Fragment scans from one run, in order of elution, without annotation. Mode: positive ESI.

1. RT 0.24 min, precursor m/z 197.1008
178.9935 = 999
160.9081 = 419
158.8825 = 377
137.9696 = 370
130.9342 = 356
170.8780 = 356
153.8647 = 335
134.9047 = 328
176.8408 = 328
170.9014 = 321
162.9639 = 314
155.9299 = 307
194.9341 = 307
81.9033 = 300

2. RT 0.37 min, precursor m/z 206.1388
206.1382 = 999
102.0596 = 202
132.1065 = 195
162.1094 = 192
129.1157 = 183
175.0448 = 173
204.0786 = 170
179.9925 = 163
188.0889 = 160
167.1422 = 157
168.0645 = 157
192.1059 = 144
144.9149 = 141
162.0359 = 141

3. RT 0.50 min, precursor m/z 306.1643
147.0752 = 999
175.0683 = 963
219.1356 = 673
129.0704 = 545
137.1820 = 453
187.9495 = 439
201.1223 = 425
288.1603 = 418
157.0662 = 404
270.1455 = 390
233.2284 = 376
176.0730 = 361
243.0152 = 340
169.9583 = 333

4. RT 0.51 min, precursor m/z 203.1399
203.1387 = 999
155.9955 = 724
188.0778 = 724
140.0781 = 680
157.1333 = 652
157.0562 = 622
134.0371 = 579
156.0303 = 565
188.1242 = 536
132.1040 = 507
162.9669 = 463
166.0016 = 261

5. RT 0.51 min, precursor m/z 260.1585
243.1361 = 999
117.0206 = 404
219.0093 = 376
223.0450 = 342
215.1360 = 315
131.0016 = 287
142.0613 = 287
251.1326 = 280
244.1409 = 274
242.1487 = 267
190.1221 = 260
198.1268 = 253
149.0092 = 246
142.9403 = 240

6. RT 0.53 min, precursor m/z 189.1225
189.1241 = 999
143.1174 = 921
132.1178 = 432
96.9403 = 411
111.0766 = 383
171.0965 = 383
144.9795 = 354
132.1018 = 347
123.1152 = 333
141.0266 = 333
165.9837 = 333
130.0490 = 326
98.9551 = 305
141.0975 = 305

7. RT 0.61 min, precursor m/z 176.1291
159.0786 = 999
161.0672 = 652
102.0919 = 558
157.0864 = 526
131.0884 = 515
176.1288 = 515
118.0824 = 505
112.9958 = 484
158.1171 = 484
136.9259 = 463
112.0331 = 442
130.0991 = 358
160.0812 = 347
158.0031 = 337

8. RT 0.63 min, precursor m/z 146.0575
129.1135 = 999
115.0549 = 340
141.1381 = 264
107.0984 = 255
111.1029 = 242
102.0556 = 229
120.1098 = 224
138.1138 = 224
130.9927 = 206
104.0070 = 202
117.0574 = 175
128.9855 = 175
130.0264 = 175
131.0883 = 170

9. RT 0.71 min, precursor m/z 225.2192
183.9631 = 999
190.9959 = 845
223.0492 = 845
166.0761 = 826
186.9552 = 826
210.0352 = 826
186.9878 = 769
192.1831 = 769
112.9555 = 730
120.0803 = 711
191.1114 = 711
196.8656 = 711
206.9833 = 711
177.1019 = 672

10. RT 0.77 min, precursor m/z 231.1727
183.1127 = 999
229.1129 = 999
229.1563 = 752
104.0414 = 594
167.0726 = 583
188.0450 = 583
196.9827 = 564
171.0627 = 524
229.0591 = 504
137.1028 = 485
158.9599 = 465
229.0109 = 465
111.9677 = 455
191.9678 = 445

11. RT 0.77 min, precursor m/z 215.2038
167.0134 = 999
213.1789 = 947
135.0806 = 930
121.1074 = 810
186.1124 = 740
169.0204 = 723
196.1317 = 723
177.9503 = 603
173.0781 = 568
144.0728 = 534

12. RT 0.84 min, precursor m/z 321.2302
229.0115 = 999
118.0866 = 447
219.1508 = 401
227.0186 = 401
160.1389 = 356
188.1269 = 325
205.9822 = 310
209.1131 = 310
182.0434 = 303
216.8647 = 295
153.8677 = 280
228.9748 = 280
306.1513 = 265
230.9576 = 227

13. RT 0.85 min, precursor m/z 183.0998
141.9583 = 999
112.0351 = 480
136.0794 = 435
113.9560 = 405
144.0585 = 398
136.1189 = 390
136.9677 = 375
159.9703 = 375
149.0575 = 353
139.9604 = 345
181.1745 = 330
162.0587 = 315
181.0739 = 315
125.0261 = 285

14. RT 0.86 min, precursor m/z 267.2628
177.0051 = 999
101.0248 = 724
178.0513 = 637
205.0266 = 587
134.0395 = 574
113.9602 = 549
192.8789 = 549
197.0051 = 549
209.0757 = 524
221.0345 = 524
158.0705 = 512
128.9823 = 500
131.0040 = 500
159.0177 = 500

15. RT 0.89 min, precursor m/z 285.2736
285.2775 = 999
223.1344 = 653
150.1067 = 519
189.1658 = 509
254.7253 = 509
247.1937 = 442
157.1187 = 432
195.1049 = 432
200.7661 = 413
267.0573 = 403
246.9653 = 375
248.2461 = 375
267.2470 = 346
201.1865 = 327

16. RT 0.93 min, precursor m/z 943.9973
814.4760 = 999
714.4129 = 976
705.9644 = 929
490.8126 = 674
762.0996 = 674
942.2890 = 650
667.1252 = 604
227.0728 = 581
834.7922 = 418
419.1755 = 116
820.1085 = 116
830.8351 = 116

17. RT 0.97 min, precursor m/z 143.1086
112.0288 = 999
113.0274 = 484
116.9712 = 412
115.0527 = 365
97.0991 = 357
126.0831 = 341
103.0189 = 270
125.0975 = 254
107.0860 = 159

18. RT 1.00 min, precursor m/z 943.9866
943.9954 = 999
319.0999 = 453
320.8728 = 453
500.9297 = 351
203.0537 = 342
791.2995 = 314
342.9024 = 296
727.5741 = 287
927.7929 = 287
888.4768 = 268
398.1065 = 250
700.1594 = 250
867.4784 = 250
551.6613 = 240

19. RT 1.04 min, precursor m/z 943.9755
156.0776 = 999
198.0820 = 980
477.9222 = 960
643.0831 = 862
660.8887 = 764
788.7317 = 764
470.7662 = 744
656.9346 = 744
594.9250 = 686
906.1161 = 686
800.1354 = 647
737.0577 = 627
661.4004 = 588
464.2952 = 470

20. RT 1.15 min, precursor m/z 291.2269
160.1322 = 999
179.0713 = 415
189.1357 = 257
142.1216 = 252
289.2101 = 243
235.0070 = 238
127.0235 = 229
275.2443 = 215
147.1178 = 205
208.0872 = 191
291.2290 = 191
168.0904 = 187
161.0578 = 182
182.0060 = 182

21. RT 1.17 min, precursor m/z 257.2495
149.1330 = 999
141.1261 = 894
167.1474 = 894
239.1095 = 771
255.2051 = 771
220.2129 = 736
219.2129 = 613
223.0007 = 596
242.1662 = 596
174.9974 = 578
149.0042 = 526
241.2102 = 491
246.0810 = 473
231.1363 = 438

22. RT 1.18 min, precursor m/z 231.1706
231.1718 = 999
183.1121 = 688
229.0877 = 633
167.0778 = 333
186.1668 = 322
110.9613 = 305
191.9688 = 300
183.1380 = 294
151.0379 = 289
184.0764 = 283
215.0282 = 283
99.1156 = 272
137.1308 = 272
187.0394 = 272

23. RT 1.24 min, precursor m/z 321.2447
229.0166 = 999
259.0310 = 560
238.0277 = 520
266.1743 = 520
160.1289 = 438
210.0062 = 428
244.1024 = 418
153.8332 = 408
228.9684 = 408
282.9975 = 398
231.0182 = 387
280.1157 = 387
216.9878 = 357
231.0847 = 347

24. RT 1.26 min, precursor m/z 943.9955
944.0085 = 999
698.3914 = 302
795.9419 = 294
814.8734 = 279
527.1475 = 217
522.8293 = 186
840.4943 = 186
854.9337 = 186
722.2910 = 116
937.2495 = 85
246.9809 = 46
302.8975 = 39

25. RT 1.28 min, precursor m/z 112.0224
89.0768 = 999
84.3698 = 384

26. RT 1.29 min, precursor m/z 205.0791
188.0693 = 999
118.0585 = 436
115.0378 = 420
118.0780 = 412
189.0700 = 412
130.0627 = 396
105.8519 = 380
144.9940 = 357
130.9995 = 333
122.9056 = 317
140.9889 = 317
203.0878 = 301
170.0660 = 246
186.9497 = 230

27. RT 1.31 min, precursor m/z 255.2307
210.9244 = 999
208.1416 = 979
239.1529 = 960
253.0936 = 920
102.9745 = 901
181.1478 = 881
235.2084 = 881
194.9992 = 842
195.0909 = 842
207.0406 = 823
219.2540 = 803
196.0984 = 783
219.2044 = 783
193.9917 = 764

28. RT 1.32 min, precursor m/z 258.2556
198.1119 = 999
132.1020 = 928
98.9473 = 839
125.0907 = 803
219.0095 = 803
244.1212 = 767
214.1070 = 714
256.2680 = 678
219.8910 = 553
223.0571 = 518
231.0364 = 518
219.2039 = 357
232.1297 = 89

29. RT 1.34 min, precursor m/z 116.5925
115.0342 = 999
114.9610 = 422
98.9533 = 412
110.9551 = 360

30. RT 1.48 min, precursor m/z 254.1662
239.1544 = 999
215.1943 = 547
112.0287 = 526
219.1772 = 484
237.2268 = 473
208.0983 = 442
233.9340 = 442
238.2179 = 442
167.0699 = 431
196.0898 = 421
133.0987 = 410
181.0458 = 379
205.9650 = 379
163.0253 = 358

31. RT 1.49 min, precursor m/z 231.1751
116.0688 = 999
185.1714 = 909
157.9878 = 696
151.1225 = 662
151.9776 = 651
132.1041 = 584
229.0965 = 584
105.0282 = 550
114.9459 = 550
213.9932 = 505
190.9654 = 483
172.9759 = 471
185.0117 = 471
118.0108 = 449

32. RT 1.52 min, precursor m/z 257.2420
220.2099 = 999
224.0599 = 958
201.0651 = 937
221.1174 = 937
164.0842 = 895
215.0749 = 875
198.0877 = 812
228.0755 = 812
122.9608 = 791
255.1605 = 750
113.9582 = 729
255.1828 = 729
216.1503 = 687
219.2040 = 666

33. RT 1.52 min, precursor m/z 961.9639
959.9576 = 999
349.1700 = 286
867.2559 = 280
836.8519 = 240
871.2517 = 228
621.1488 = 222
538.5541 = 205
878.2266 = 187
625.1927 = 175
669.1827 = 175
734.4456 = 175
710.8639 = 169
930.3409 = 169
941.6536 = 164

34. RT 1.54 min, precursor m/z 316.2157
196.9915 = 999
214.1976 = 926
216.1389 = 926
194.9967 = 890
130.9974 = 872
191.1447 = 745
230.9037 = 726
198.1160 = 690
177.1604 = 618
295.8699 = 600
226.2730 = 273
257.0271 = 218

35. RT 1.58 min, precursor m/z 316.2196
105.0652 = 999
257.0336 = 892
229.0248 = 838
184.0930 = 821
314.2135 = 821
199.1848 = 767
239.1749 = 749
132.9590 = 714
106.0364 = 696
149.0554 = 696
194.9939 = 696
223.0991 = 696
249.0498 = 696
228.0277 = 660

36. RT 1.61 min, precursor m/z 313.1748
220.0267 = 999
222.0327 = 977
239.0451 = 977
221.0079 = 956
311.1659 = 956
221.0353 = 912
279.1572 = 803
281.9473 = 760
209.8736 = 695
253.0951 = 695
197.0135 = 500
115.0506 = 413
255.1032 = 174
233.2711 = 109

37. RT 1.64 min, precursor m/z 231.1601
231.1632 = 999
116.0726 = 347
229.0800 = 317
191.1029 = 275
144.9626 = 263
188.9548 = 263
189.9711 = 263
190.9580 = 263
139.0366 = 257
185.1605 = 245
102.9481 = 239
133.0986 = 239
209.9801 = 239
188.1104 = 233

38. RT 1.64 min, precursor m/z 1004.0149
943.9973 = 999
604.8928 = 345
857.9028 = 323
528.3354 = 301
944.1272 = 301
146.8714 = 287
816.3955 = 287
810.8891 = 272
882.1400 = 264
903.0150 = 250
209.0698 = 235
759.0139 = 228
493.0055 = 220
779.3971 = 213

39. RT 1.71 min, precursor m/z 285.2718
225.1067 = 999
112.0289 = 962
249.1028 = 907
168.9739 = 851
135.1108 = 814
195.0575 = 795
220.2040 = 795
283.1465 = 777
132.0242 = 758
149.1475 = 758
269.2450 = 758
106.0465 = 740
193.9806 = 721
239.0298 = 721

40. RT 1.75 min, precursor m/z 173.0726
100.0770 = 999
128.9861 = 961
156.1076 = 924
125.9849 = 698

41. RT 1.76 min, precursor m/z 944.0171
944.0113 = 999
331.9976 = 448
675.6854 = 422
741.7178 = 405
617.5334 = 319
677.0258 = 284
765.1794 = 267
634.7986 = 258
619.7857 = 250
471.8771 = 241
831.1622 = 233
854.9747 = 181
942.0753 = 164
720.7784 = 146

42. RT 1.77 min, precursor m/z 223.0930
223.0949 = 999
139.9841 = 148
149.0356 = 142
177.0079 = 127
221.0849 = 118
182.9819 = 115
141.9595 = 112
207.0664 = 112
183.0142 = 106
207.0063 = 97
182.9469 = 94
97.9659 = 72
163.0153 = 39

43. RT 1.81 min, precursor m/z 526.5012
498.1146 = 999
226.9169 = 938
524.4964 = 938
307.0264 = 615
325.0504 = 615
336.9878 = 492
465.9818 = 461
322.1042 = 446
333.9842 = 369
493.5369 = 108

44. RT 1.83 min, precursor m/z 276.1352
257.1443 = 999
217.1436 = 908
234.9554 = 863
142.1138 = 696
257.2409 = 666
120.9237 = 636
183.0440 = 621
206.9836 = 621
144.0850 = 606
202.0825 = 606
190.9769 = 545
111.0663 = 530
164.9626 = 469
235.9601 = 469

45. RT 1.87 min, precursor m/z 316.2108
316.2117 = 999
100.8909 = 742
273.1055 = 727
254.0269 = 696
216.1181 = 666
228.9750 = 666
229.0382 = 651
263.2441 = 651
233.0554 = 621
229.1467 = 590
199.1900 = 560
215.0895 = 545
279.2238 = 515
299.0995 = 454

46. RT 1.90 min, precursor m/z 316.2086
296.1877 = 999
159.0076 = 893
172.1134 = 872
216.1256 = 872
142.9760 = 808
166.9620 = 786
213.0685 = 744
223.0896 = 744
198.0203 = 723
139.0765 = 702
227.0065 = 680
254.0335 = 617
259.1110 = 446
281.0056 = 446

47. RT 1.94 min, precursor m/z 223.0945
223.0929 = 999
167.0263 = 225
177.0091 = 191
182.9413 = 179
221.0315 = 162
111.0913 = 157
147.1176 = 145
169.9713 = 136
195.9813 = 115
218.8268 = 102
131.0016 = 60

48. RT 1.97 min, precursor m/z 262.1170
183.1030 = 999
188.0261 = 928
215.0895 = 842
219.1539 = 771
183.0761 = 756
120.0790 = 699
206.1098 = 685
165.0927 = 671
205.1014 = 656
145.0755 = 642
262.1155 = 642
171.0993 = 614
229.1677 = 614
109.0244 = 542

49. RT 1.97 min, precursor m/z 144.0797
123.9714 = 999
97.0834 = 827
101.0688 = 792
127.0728 = 775
125.0966 = 758
110.9718 = 689
97.9600 = 620
97.1089 = 293

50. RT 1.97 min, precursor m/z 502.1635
303.1240 = 999
331.0517 = 701
442.1087 = 636
193.0283 = 584
210.0871 = 571
409.0891 = 532
241.1452 = 519
343.1605 = 493
301.0922 = 454
413.2699 = 441
502.1618 = 402
359.2489 = 376
471.1207 = 376
203.0538 = 363

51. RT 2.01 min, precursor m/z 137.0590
137.0618 = 999
122.0336 = 568
121.0375 = 558
121.0528 = 210
90.0884 = 95

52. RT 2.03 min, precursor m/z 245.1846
184.9983 = 999
169.0179 = 935
207.1351 = 919
211.1037 = 774
242.1878 = 709
226.0811 = 693
225.0828 = 677
174.9921 = 660
243.0930 = 644
151.1080 = 596
193.1167 = 596
132.1042 = 564
153.0912 = 548
183.0249 = 532

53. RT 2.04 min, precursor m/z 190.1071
144.1009 = 999
190.1103 = 533
168.9791 = 365
149.9667 = 299
109.0868 = 294
142.9856 = 243
144.9604 = 238
146.9729 = 228
149.0527 = 198
118.0888 = 193
172.1030 = 193
108.9392 = 172
148.9864 = 162
103.9522 = 137

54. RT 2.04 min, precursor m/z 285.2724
283.1590 = 999
265.1915 = 587
225.0708 = 577
239.0698 = 556
245.0549 = 494
250.1813 = 484
266.1841 = 484
265.2531 = 474
112.1068 = 463
223.0896 = 443
283.1182 = 433
208.0957 = 422
249.1153 = 422
147.0477 = 402

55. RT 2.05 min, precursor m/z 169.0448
141.0575 = 999
111.0080 = 637
137.0329 = 615
124.1043 = 571
126.9494 = 571
151.0738 = 560
135.0923 = 538
139.0954 = 538
128.9846 = 505
128.9552 = 483
150.0652 = 450
167.0676 = 439
111.0452 = 428
167.0418 = 428

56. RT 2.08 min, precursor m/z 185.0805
125.0573 = 999
160.0130 = 721
147.0838 = 628
113.9644 = 546
185.0786 = 546
92.0959 = 494
139.0418 = 494
183.1016 = 494
153.0530 = 484
127.0390 = 474
149.0964 = 463
159.9601 = 453
116.9496 = 443
141.9560 = 422

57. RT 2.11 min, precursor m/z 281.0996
146.9487 = 999
265.2554 = 963
133.0827 = 945
279.1837 = 872
214.0428 = 854
170.0595 = 763
223.0926 = 763
85.0603 = 691
167.0777 = 691
242.1846 = 672
163.1626 = 636
176.0968 = 617
141.0503 = 600
211.0746 = 600

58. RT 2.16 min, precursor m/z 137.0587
137.0567 = 999
115.0314 = 432
121.0352 = 277
122.0378 = 216
105.8662 = 182
124.0201 = 122

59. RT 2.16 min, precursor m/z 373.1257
156.0751 = 999
328.0963 = 704
341.8234 = 659
261.1847 = 647
163.0432 = 568
145.0874 = 545
183.0652 = 534
251.1454 = 522
314.1846 = 511
221.0303 = 500
116.0668 = 488
311.2460 = 488
130.0604 = 477
155.0773 = 477

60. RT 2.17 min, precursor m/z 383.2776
311.6780 = 999
334.1366 = 963
324.1573 = 910
182.0810 = 892
189.0699 = 856
131.0017 = 839
255.1127 = 803
130.0808 = 767
321.2329 = 731
342.9982 = 731
234.1640 = 714
284.2343 = 714
348.2779 = 714
183.0625 = 696

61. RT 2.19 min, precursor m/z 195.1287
193.1693 = 999
184.0386 = 870
187.9115 = 814
81.8858 = 703
107.0654 = 703
111.0809 = 648
193.0974 = 629
149.0527 = 592
159.0061 = 592
142.0590 = 129

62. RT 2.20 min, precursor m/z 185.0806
185.0833 = 999
141.9570 = 367
107.0077 = 313
139.0353 = 313
93.0322 = 303
140.9841 = 303
125.0572 = 292
154.0597 = 276
154.0782 = 266
110.0304 = 260
97.0657 = 250
112.0857 = 239
153.0537 = 223
95.0121 = 213

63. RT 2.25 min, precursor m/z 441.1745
441.1733 = 999
213.1296 = 428
346.0678 = 428
342.9834 = 420
433.1783 = 420
282.9841 = 403
394.0980 = 403
404.7172 = 403
294.0954 = 395
383.2537 = 386
246.1713 = 369
426.1777 = 369
439.1970 = 369
281.0824 = 361

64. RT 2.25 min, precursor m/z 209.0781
209.0781 = 999
122.9806 = 355
190.9572 = 355
207.0090 = 335
144.9532 = 329
175.0105 = 322
133.0965 = 302
178.0619 = 283
166.0888 = 250
195.0630 = 237
177.0542 = 217
165.0543 = 210

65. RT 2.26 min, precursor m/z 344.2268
185.0798 = 999
153.0568 = 452
139.0374 = 388
327.2014 = 363
265.1622 = 273
251.1043 = 263
181.1006 = 253
230.1086 = 244
273.1843 = 244
125.0577 = 239
162.1119 = 234
344.2303 = 234
309.1639 = 224
98.0210 = 219

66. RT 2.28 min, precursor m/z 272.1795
182.0971 = 999
270.1438 = 610
112.0836 = 578
237.2333 = 515
137.0609 = 494
239.1468 = 473
124.1221 = 463
177.0490 = 452
254.1443 = 452
160.1340 = 410
221.0494 = 410
186.9933 = 400
210.0813 = 389
117.9289 = 378

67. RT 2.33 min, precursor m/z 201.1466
95.0483 = 999
112.0289 = 892
102.0557 = 746
132.0952 = 719
163.1120 = 679
123.0801 = 599
199.0612 = 546
155.0675 = 533
175.1266 = 533
140.0402 = 519
112.0921 = 493
135.0808 = 453
144.0013 = 399
181.0997 = 399

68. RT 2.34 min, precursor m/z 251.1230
251.1269 = 999
173.0889 = 150
249.1137 = 150
201.0315 = 147
156.0754 = 141
217.0821 = 127
209.0819 = 115
105.0346 = 109
244.8372 = 109
121.0989 = 106
218.2095 = 106
209.1193 = 103
209.9432 = 103
229.0747 = 85

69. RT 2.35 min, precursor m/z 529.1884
529.1916 = 999
518.0947 = 585
462.6972 = 455
453.1790 = 447
252.1182 = 439
295.1241 = 439
485.2254 = 430
229.0898 = 422
283.1446 = 422
398.1072 = 406
235.0714 = 398
483.1628 = 398
240.1391 = 390
447.9282 = 390

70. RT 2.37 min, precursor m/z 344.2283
327.2027 = 999
133.0820 = 285
328.2025 = 266
249.1279 = 189
247.1467 = 186
221.1373 = 176
123.0778 = 170
240.0679 = 160
203.8628 = 150
280.1458 = 150
250.0775 = 147
342.1585 = 135
298.1194 = 131
165.1618 = 128

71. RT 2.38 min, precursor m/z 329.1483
329.1457 = 999
327.1901 = 792
149.0552 = 775
315.1838 = 594
277.1559 = 534
120.0563 = 508
285.2834 = 491
213.0716 = 465
143.1237 = 413
327.1599 = 413
263.1634 = 405
315.1450 = 396
233.1588 = 388
192.1114 = 379

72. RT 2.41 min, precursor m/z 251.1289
78.0649 = 999
167.0649 = 999
203.0651 = 957
162.9949 = 936
107.0489 = 916
132.0790 = 916
201.0509 = 916
130.9607 = 874
196.9242 = 853
110.0387 = 811
134.0844 = 707
249.1058 = 707
147.9807 = 666
232.0721 = 666

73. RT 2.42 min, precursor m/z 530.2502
530.2469 = 999
528.2308 = 371
527.2616 = 287
305.0451 = 265
456.9268 = 265
526.2567 = 256
140.0452 = 252
508.3374 = 252
525.0202 = 243
431.5149 = 230
173.1069 = 225
187.0694 = 221
440.0981 = 221
332.1823 = 212

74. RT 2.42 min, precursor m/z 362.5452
139.8357 = 999
350.6701 = 983
208.1014 = 935
252.0924 = 918
231.0908 = 903
317.9314 = 870
319.1319 = 838
163.0762 = 822
264.0907 = 822
236.0331 = 806
355.1602 = 790
311.0670 = 773
265.1655 = 758
341.1137 = 741

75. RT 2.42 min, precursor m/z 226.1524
125.0906 = 999
88.8928 = 802
180.1046 = 802
216.1385 = 802
104.9957 = 787
181.0573 = 787
169.0204 = 772
199.0131 = 772
167.0804 = 757
155.0822 = 741
195.0436 = 741
193.1222 = 726
144.9892 = 696
191.1416 = 696

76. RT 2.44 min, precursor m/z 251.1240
251.1261 = 999
232.0752 = 146
197.1142 = 106
183.0653 = 102
209.0816 = 94
182.0275 = 90
163.0839 = 86
219.0125 = 86
147.0405 = 84
207.1494 = 82
213.1937 = 80
249.1122 = 80
151.0371 = 74
146.0985 = 70

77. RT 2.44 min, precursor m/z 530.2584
527.1761 = 999
471.4967 = 877
528.2722 = 853
129.1022 = 658
349.1292 = 658
459.7177 = 646
522.8931 = 633
523.5896 = 633
410.1727 = 621
421.2173 = 621
528.1168 = 621
527.4492 = 609
350.1413 = 597
293.0990 = 585

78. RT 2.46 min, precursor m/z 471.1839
471.1823 = 999
468.2596 = 515
456.2762 = 402
282.1445 = 364
111.0452 = 327
234.0743 = 327
395.1300 = 327
469.3864 = 320
468.1490 = 314
235.1534 = 308
413.2617 = 308
404.7093 = 295
120.0781 = 283
361.2167 = 276

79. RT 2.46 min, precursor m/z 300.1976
300.1982 = 999
233.2012 = 343
193.1393 = 284
209.1304 = 269
250.1561 = 264
285.1286 = 264
209.0729 = 255
203.0594 = 245
159.0905 = 240
188.0833 = 235
99.0483 = 230
179.0033 = 220
245.1528 = 220
286.1298 = 215

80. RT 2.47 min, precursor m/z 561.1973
561.1964 = 999
521.4785 = 591
242.0825 = 478
421.1803 = 478
201.0142 = 469
328.0062 = 469
418.1268 = 469
272.0573 = 443
383.0863 = 434
526.9601 = 434
232.1206 = 426
414.2454 = 417
191.1113 = 408
522.0240 = 400

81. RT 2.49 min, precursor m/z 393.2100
393.2050 = 999
368.9051 = 166
207.1178 = 142
233.1313 = 133
149.0186 = 128
141.0976 = 123
306.9772 = 123
336.1805 = 123
338.2014 = 123
167.0427 = 121
261.1429 = 121
339.1097 = 121
116.0110 = 116
175.0789 = 113

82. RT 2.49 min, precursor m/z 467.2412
467.2461 = 999
287.1492 = 251
315.0988 = 223
464.4745 = 220
204.9667 = 191
459.2737 = 188
129.1051 = 178
464.7705 = 169
190.1002 = 165
267.0289 = 165
117.0680 = 156
352.9471 = 153
383.1524 = 153
207.0576 = 150

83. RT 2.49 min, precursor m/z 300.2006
300.1985 = 999
285.1259 = 636
283.1716 = 605
150.1115 = 555
121.0680 = 545
151.1153 = 525
238.0400 = 525
230.1297 = 515
298.1275 = 515
250.1465 = 504
289.0930 = 504
187.0340 = 494
239.2453 = 474
285.1946 = 474

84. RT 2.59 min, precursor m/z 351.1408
351.1440 = 999
249.1060 = 273
285.0906 = 252
201.0905 = 227
335.1890 = 210
333.0972 = 185
267.0648 = 180
237.1076 = 172
249.9673 = 168
236.7952 = 155
137.1355 = 151
218.1769 = 151
334.1259 = 147
349.1837 = 147

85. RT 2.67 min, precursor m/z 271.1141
271.1119 = 999
159.0780 = 261
152.1298 = 224
152.0562 = 220
177.0118 = 216
223.9555 = 195
229.0080 = 195
169.0800 = 187
225.1633 = 187
234.9947 = 178
153.0665 = 174
226.1589 = 174
209.1160 = 162
165.0645 = 158

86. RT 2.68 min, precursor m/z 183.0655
123.0412 = 999
155.0687 = 465
155.0327 = 356
156.1423 = 344
144.0441 = 325
164.0689 = 325
99.0423 = 318
107.0489 = 318
140.0532 = 318
107.0139 = 305
139.0414 = 305
156.0785 = 299
123.0733 = 293
163.0737 = 293

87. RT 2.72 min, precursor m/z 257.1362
257.1344 = 999
255.1223 = 369
191.1390 = 261
221.0436 = 232
240.1389 = 232
197.0814 = 227
223.0423 = 210
124.1199 = 201
181.1586 = 201
129.0660 = 184
199.0691 = 167
149.0139 = 159
219.0980 = 159
198.0430 = 146

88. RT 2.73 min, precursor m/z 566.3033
566.3056 = 999
563.2080 = 935
219.1056 = 572
563.1528 = 288
403.1337 = 249
535.1927 = 245
564.2092 = 235
564.2742 = 224
407.1956 = 220
398.1465 = 213
564.6714 = 213
499.7370 = 210
523.7400 = 210
313.1592 = 206

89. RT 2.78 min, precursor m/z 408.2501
408.2470 = 999
156.0761 = 165
111.0535 = 136
237.0583 = 132
110.0724 = 120
363.1101 = 115
353.0778 = 111
102.0615 = 101
247.1358 = 89
310.1689 = 87
393.2213 = 85
110.0950 = 84
205.0977 = 84
277.9978 = 84

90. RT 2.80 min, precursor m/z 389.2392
220.1095 = 999
203.1377 = 880
230.1129 = 865
178.0461 = 835
202.0625 = 790
119.0879 = 776
295.0827 = 746
162.0740 = 731
344.2231 = 731
220.0652 = 716
368.6836 = 701
154.0604 = 686
176.0389 = 686
219.1048 = 686

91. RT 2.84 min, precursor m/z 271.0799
271.0791 = 999
211.0458 = 271
115.0527 = 261
130.9972 = 250
209.1161 = 250
210.1073 = 244
235.1290 = 244
248.1300 = 244
253.1126 = 244
152.0578 = 239
176.1471 = 239
259.8678 = 239
269.1372 = 239
193.0697 = 233

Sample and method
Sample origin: Homo sapiens
Acquired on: maXis
Run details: method: electrospray ionization (positive), C18 reverse phase, maXis Impact; clinical group: healthy; material: skin swab; extract: ethanol-water (1:1)
Project: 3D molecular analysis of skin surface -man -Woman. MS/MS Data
